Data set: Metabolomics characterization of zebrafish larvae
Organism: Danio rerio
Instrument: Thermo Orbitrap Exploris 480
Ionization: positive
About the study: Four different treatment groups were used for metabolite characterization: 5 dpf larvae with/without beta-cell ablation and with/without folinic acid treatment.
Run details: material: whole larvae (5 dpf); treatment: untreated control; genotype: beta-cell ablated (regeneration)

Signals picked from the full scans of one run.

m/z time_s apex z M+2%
672.409 328 1.1e5 - -
374.132 328 8.1e4 - -
78.176 329 3.1e5 - -
723.516 329 8.2e4 - -
859.599 329 8.1e4 - -
193.060 329 6.7e4 - -
82.053 330 4.3e5 - -
533.185 330 2.7e5 - -
258.060 330 1.4e5 - -
300.095 330 9.7e4 - -
99.055 332 1.7e5 - -
83.060 332 1.2e5 - -
78.287 332 1.0e5 - -
236.058 332 7.9e4 - -
84.062 332 7.1e4 - -
508.366 332 7.1e4 - -
202.180 332 6.5e4 - -
194.118 332 6.4e4 - -
86.727 333 2.5e5 - -
184.073 333 1.4e5 - -
803.539 333 1.4e5 - -
814.538 333 1.3e5 - -
257.113 333 1.3e5 - -
237.123 333 1.2e5 - -
198.155 333 1.1e5 - -
769.557 333 8.9e4 - -
776.521 333 8.0e4 - -
221.080 333 7.1e4 - -
86.952 333 7.1e4 - -
240.080 334 5.4e5 1 -
276.050 334 3.6e5 - -
796.582 334 1.8e5 - -
288.142 334 1.6e5 - -
283.151 334 9.5e4 - -
662.484 334 7.5e4 - -
618.458 334 7.3e4 - -
704.620 334 6.4e4 - -
802.535 335 2.4e5 - -
740.518 335 1.3e5 - -
236.098 335 9.5e4 - -
717.527 335 7.1e4 - -
196.083 335 6.8e4 - -
104.107 335 6.3e4 - -
86.840 336 6.0e5 - -
238.114 336 3.7e5 - -
221.086 336 2.8e5 - -
780.460 336 2.4e5 1 -
780.629 336 2.0e5 - -
193.091 336 1.6e5 - -
78.287 336 9.8e4 - -
92.510 336 9.6e4 - -
195.075 336 8.9e4 - -
772.528 336 7.9e4 - -
844.584 336 7.3e4 - -
178.072 336 7.2e4 - -
85.076 336 3.4e5 - -
188.092 336 2.2e5 - -
89.843 336 9.2e4 - -
164.048 336 9.0e4 - -
267.135 337 7.2e4 - -
84.062 337 7.0e4 - -
86.952 338 8.2e4 - -
204.093 338 8.0e4 - -
261.079 338 3.5e5 - -
167.076 338 8.6e4 - -
797.587 338 7.3e4 - -
498.165 338 6.9e4 - -
459.148 339 1.2e5 - -
194.104 339 8.8e4 - -
241.101 339 8.7e4 - -
370.295 339 7.0e4 - -
278.106 340 4.1e5 - -
739.511 340 3.2e5 - -
238.064 340 1.0e5 - -
277.104 340 8.9e4 - -
268.104 340 4.4e5 - -
302.207 340 3.2e5 1 -
273.121 340 2.5e5 - -
296.146 340 2.4e5 - -
174.065 340 1.1e5 - -
238.127 340 1.0e5 - -
896.631 340 7.8e4 - -
486.353 340 6.3e4 - -
208.083 340 6.3e4 - -
778.573 341 2.8e5 - -
78.176 341 1.7e5 - -
92.510 341 1.2e5 - -
89.842 341 1.1e5 - -
816.591 341 1.0e5 1 -
523.371 341 7.8e4 - -
239.112 341 7.4e4 - -
720.523 341 7.2e4 - -
716.562 341 6.3e4 - -
632.473 341 6.3e4 - -
283.123 342 4.8e5 - -
238.073 342 3.0e5 - -
497.162 342 2.7e5 - -
401.143 342 2.5e5 - -
89.618 342 2.5e5 - -
838.606 342 2.3e5 1 -
